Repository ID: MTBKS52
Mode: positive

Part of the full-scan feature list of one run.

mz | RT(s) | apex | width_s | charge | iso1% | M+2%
130.974 | 384 | 6.0e1 | 4 | - | - | -
873.202 | 384 | 4.7e1 | 3 | - | - | -
557.174 | 384 | 2.1e2 | 4 | 1 | 34 | -
186.964 | 387 | 4.2e1 | 4 | - | - | -
128.955 | 388 | 4.7e1 | 7 | - | - | -
141.966 | 391 | 4.8e1 | 8 | - | - | -
113.968 | 395 | 6.3e1 | 45 | - | - | -
186.962 | 405 | 4.3e1 | 9 | - | - | -
141.961 | 409 | 4.1e1 | 15 | - | - | -
186.960 | 410 | 4.1e1 | 6 | - | - | -
141.966 | 411 | 4.6e1 | 10 | - | - | -
128.956 | 420 | 6.2e1 | 35 | - | - | -
331.089 | 424 | 2.4e2 | 5 | 1 | 20 | 5
130.971 | 424 | 6.5e1 | 72 | - | - | -
113.970 | 426 | 4.9e1 | 4 | - | - | -
527.167 | 426 | 9.8e1 | 4 | 1 | 32 | -
128.954 | 426 | 4.3e1 | 6 | - | - | -
275.207 | 429 | 4.5e2 | 4 | - | - | -
710.387 | 429 | 2.5e2 | 3 | 1 | 73 | -
195.141 | 429 | 1.2e2 | 3 | 1 | 17 | -
383.165 | 429 | 6.6e1 | 5 | - | - | -
385.163 | 429 | 5.8e1 | 2 | - | - | -
293.218 | 429 | 3.5e2 | 4 | - | - | -
364.143 | 429 | 1.7e2 | 4 | - | - | -
149.137 | 429 | 5.3e1 | 3 | - | - | -
141.967 | 432 | 4.1e1 | 8 | - | - | -
158.966 | 435 | 1.3e2 | 97 | - | - | -
128.957 | 435 | 6.0e1 | 16 | - | - | -
186.962 | 435 | 4.8e1 | 20 | - | - | -
527.167 | 437 | 5.5e1 | 6 | 1 | 33 | -
113.968 | 443 | 6.4e1 | 105 | - | - | -
141.964 | 449 | 4.6e1 | 50 | - | - | -
130.971 | 450 | 6.1e1 | 18 | - | - | -
141.962 | 451 | 4.7e1 | 4 | - | - | -
186.964 | 453 | 4.6e1 | 12 | - | - | -
295.235 | 454 | 2.4e2 | 4 | - | - | -
277.224 | 454 | 1.6e2 | 4 | - | - | -
266.067 | 454 | 7.7e1 | 4 | - | - | -
714.420 | 455 | 1.9e2 | 3 | 1 | 63 | -
353.237 | 455 | 1.4e2 | 4 | - | - | -
